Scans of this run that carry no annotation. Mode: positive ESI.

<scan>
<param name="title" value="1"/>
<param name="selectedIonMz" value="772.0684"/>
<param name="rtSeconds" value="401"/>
<mz_array>184.0733 185.0788 504.3482 599.4996 723.4984 724.4988 760.5800 761.5861 762.5946 763.5977</mz_array>
<intensity_array>1000 177 42 48 62 46 375 129 79 68</intensity_array>
</scan>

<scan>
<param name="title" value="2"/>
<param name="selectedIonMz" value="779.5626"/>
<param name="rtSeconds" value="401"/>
<mz_array>184.0732 419.2714 478.2666 478.3277 491.3003 504.2781 504.3427 504.3716 577.5076 577.5245 638.4161 651.4280 739.4594 760.5663 760.5962 761.5941 762.5801 763.5896 777.0663 779.5546</mz_array>
<intensity_array>40 12 12 145 19 25 137 19 14 7 21 29 8 23 61 39 152 8 71 1000</intensity_array>
</scan>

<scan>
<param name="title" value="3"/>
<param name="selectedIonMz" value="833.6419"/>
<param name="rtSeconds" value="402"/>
<mz_array>125.0006 184.0732 650.5422 760.5642 760.5944 774.4893 774.5308 833.6466</mz_array>
<intensity_array>28 479 32 36 63 36 43 1000</intensity_array>
</scan>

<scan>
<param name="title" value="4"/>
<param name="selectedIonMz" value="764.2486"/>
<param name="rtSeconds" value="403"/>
<mz_array>124.9991 184.0724 185.0760 186.0770 187.0798</mz_array>
<intensity_array>41 1000 394 307 42</intensity_array>
</scan>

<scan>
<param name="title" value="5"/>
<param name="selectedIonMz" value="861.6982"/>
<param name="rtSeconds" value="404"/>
<mz_array>184.0734 219.1752 760.5849 844.5565</mz_array>
<intensity_array>371 102 1000 110</intensity_array>
</scan>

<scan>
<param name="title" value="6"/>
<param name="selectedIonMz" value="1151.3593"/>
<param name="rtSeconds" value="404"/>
<mz_array>184.0717 723.4910 745.6161 746.5800 748.5775 760.5760 761.5722 761.6086 762.5870 781.5997 782.5646 782.6005 1151.3525</mz_array>
<intensity_array>123 53 46 68 125 1000 133 75 51 45 671 47 438</intensity_array>
</scan>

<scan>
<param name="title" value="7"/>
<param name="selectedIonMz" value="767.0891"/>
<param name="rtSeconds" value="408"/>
<mz_array>125.0001 184.0734 341.2972 581.5465 625.5098</mz_array>
<intensity_array>62 977 103 135 1000</intensity_array>
</scan>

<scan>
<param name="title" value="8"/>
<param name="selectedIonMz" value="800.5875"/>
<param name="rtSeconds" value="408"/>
<mz_array>184.0730 185.0766 186.0797 385.2700 416.3018 659.5419 770.5886 771.6055 786.5870 788.5987 788.6166</mz_array>
<intensity_array>1000 132 53 131 53 156 84 60 493 61 122</intensity_array>
</scan>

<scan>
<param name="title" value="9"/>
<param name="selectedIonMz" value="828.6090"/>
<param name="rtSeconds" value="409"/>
<mz_array>184.0729 184.0972 185.0860 502.2820 810.5810 810.6188 811.6012 811.6226 812.5929 812.6060 812.6252 828.6039</mz_array>
<intensity_array>190 13 11 19 93 95 203 69 18 18 46 1000</intensity_array>
</scan>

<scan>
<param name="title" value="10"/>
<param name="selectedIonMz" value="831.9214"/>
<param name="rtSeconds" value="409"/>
<mz_array>184.0721 786.5994 810.5962 811.5973</mz_array>
<intensity_array>459 114 977 1000</intensity_array>
</scan>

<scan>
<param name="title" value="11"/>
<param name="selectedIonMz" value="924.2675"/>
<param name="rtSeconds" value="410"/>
<mz_array>184.0745 225.0436 281.0473 285.0106 297.0798 341.0156 355.0694 371.1011 429.0901 445.1177 503.0953 503.1074 519.1232 651.1545 810.5895 834.6026 889.2222 889.2525 924.2626</mz_array>
<intensity_array>33 19 78 22 24 80 464 343 259 423 41 80 68 65 40 25 292 25 1000</intensity_array>
</scan>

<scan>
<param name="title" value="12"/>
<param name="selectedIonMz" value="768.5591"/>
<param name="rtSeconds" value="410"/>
<mz_array>184.0727 627.5319</mz_array>
<intensity_array>784 1000</intensity_array>
</scan>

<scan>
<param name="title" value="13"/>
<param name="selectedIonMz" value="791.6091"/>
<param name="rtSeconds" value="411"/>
<mz_array>86.0978 124.9988 184.0727 185.0759 186.0762 187.0811 188.0767 502.3235 503.3351 604.5350 606.5615 787.6044 787.6328 789.0429 789.0876 791.6096</mz_array>
<intensity_array>10 19 197 124 66 31 9 20 10 24 40 161 52 12 12 1000</intensity_array>
</scan>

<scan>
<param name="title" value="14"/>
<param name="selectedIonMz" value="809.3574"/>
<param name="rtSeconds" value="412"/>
<mz_array>184.0734 185.0761 786.5972 787.5981 788.6050 789.6058 790.6068</mz_array>
<intensity_array>1000 78 226 494 566 399 107</intensity_array>
</scan>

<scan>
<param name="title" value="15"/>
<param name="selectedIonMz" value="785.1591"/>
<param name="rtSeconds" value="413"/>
<mz_array>124.9987 184.0724 185.0763</mz_array>
<intensity_array>41 1000 99</intensity_array>
</scan>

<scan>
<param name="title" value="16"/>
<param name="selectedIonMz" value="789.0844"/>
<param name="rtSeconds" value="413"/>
<mz_array>124.9993 184.0728 185.0759 186.0771</mz_array>
<intensity_array>48 1000 307 119</intensity_array>
</scan>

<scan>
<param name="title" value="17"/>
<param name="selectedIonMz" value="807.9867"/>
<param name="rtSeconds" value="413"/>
<mz_array>184.0727 185.0759 786.5966 787.5998</mz_array>
<intensity_array>580 45 1000 957</intensity_array>
</scan>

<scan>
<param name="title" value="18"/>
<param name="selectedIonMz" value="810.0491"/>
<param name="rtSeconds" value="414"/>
<mz_array>184.0728</mz_array>
<intensity_array>1000</intensity_array>
</scan>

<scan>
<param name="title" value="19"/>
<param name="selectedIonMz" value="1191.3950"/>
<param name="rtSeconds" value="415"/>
<mz_array>184.0729 786.5980 787.6028 810.5998 1191.3842</mz_array>
<intensity_array>50 1000 102 493 48</intensity_array>
</scan>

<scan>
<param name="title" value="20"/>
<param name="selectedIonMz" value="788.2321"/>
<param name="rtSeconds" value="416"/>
<mz_array>125.0000 184.0731 185.0761 785.0707</mz_array>
<intensity_array>56 1000 229 42</intensity_array>
</scan>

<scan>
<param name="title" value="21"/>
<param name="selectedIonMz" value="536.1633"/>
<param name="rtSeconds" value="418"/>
<mz_array>147.0641 149.0449 221.0836 223.0637 265.0179 281.0503 299.0625 326.9630 341.0171 415.0330 503.1058 519.1353 536.1644</mz_array>
<intensity_array>84 81 60 47 48 901 193 214 82 225 317 187 1000</intensity_array>
</scan>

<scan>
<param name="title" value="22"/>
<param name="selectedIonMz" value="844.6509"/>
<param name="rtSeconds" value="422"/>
<mz_array>184.0740 659.5985 786.5971</mz_array>
<intensity_array>326 81 1000</intensity_array>
</scan>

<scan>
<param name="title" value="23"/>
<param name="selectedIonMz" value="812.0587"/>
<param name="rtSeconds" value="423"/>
<mz_array>184.0728 185.0763</mz_array>
<intensity_array>1000 84</intensity_array>
</scan>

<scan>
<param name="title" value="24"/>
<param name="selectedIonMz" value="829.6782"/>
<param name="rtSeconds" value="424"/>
<mz_array>184.0729 812.6142 813.6161 829.6740</mz_array>
<intensity_array>321 413 18 1000</intensity_array>
</scan>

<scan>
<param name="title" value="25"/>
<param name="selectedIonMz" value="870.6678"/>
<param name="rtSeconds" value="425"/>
<mz_array>184.0729 812.6133</mz_array>
<intensity_array>144 1000</intensity_array>
</scan>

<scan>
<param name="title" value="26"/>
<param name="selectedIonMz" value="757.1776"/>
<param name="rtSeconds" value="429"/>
<mz_array>124.9977 184.0755 264.2716 392.3147 615.5861</mz_array>
<intensity_array>89 876 1000 158 439</intensity_array>
</scan>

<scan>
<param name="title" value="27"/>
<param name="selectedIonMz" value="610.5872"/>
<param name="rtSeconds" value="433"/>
<mz_array>59.0640 264.2434 264.2721 281.0456 311.2631 312.2597 312.2826 313.2659 338.2698 339.2816 355.0729 574.4976 575.4934 593.4936 610.5835</mz_array>
<intensity_array>86 42 56 72 228 251 99 186 122 249 98 134 1000 105 469</intensity_array>
</scan>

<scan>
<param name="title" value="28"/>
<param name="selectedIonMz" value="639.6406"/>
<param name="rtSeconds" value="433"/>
<mz_array>88.1124 283.2616 284.2692 311.2914 335.1681 510.1854 534.5330 566.2443 622.3113</mz_array>
<intensity_array>115 136 209 91 45 196 67 133 1000</intensity_array>
</scan>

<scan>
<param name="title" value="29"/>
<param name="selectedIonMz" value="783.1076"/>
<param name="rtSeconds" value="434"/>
<mz_array>124.9982 184.0732 577.5106 599.5536 641.5447 723.5220 723.5602 758.5582 759.6225 759.6558 760.5699 760.5977 760.6375 762.6055</mz_array>
<intensity_array>42 1000 42 58 280 95 54 51 210 82 96 119 95 135</intensity_array>
</scan>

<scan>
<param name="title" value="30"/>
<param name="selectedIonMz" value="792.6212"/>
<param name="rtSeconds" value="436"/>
<mz_array>184.0728 185.0755 186.0775 187.0791 651.5410 788.5890 788.6128 792.6230</mz_array>
<intensity_array>129 41 41 7 7 7 41 1000</intensity_array>
</scan>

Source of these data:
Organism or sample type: Homo sapiens
Sample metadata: time: visit 3; clinical group: metabolic syndrome; material: plasma
Dataset: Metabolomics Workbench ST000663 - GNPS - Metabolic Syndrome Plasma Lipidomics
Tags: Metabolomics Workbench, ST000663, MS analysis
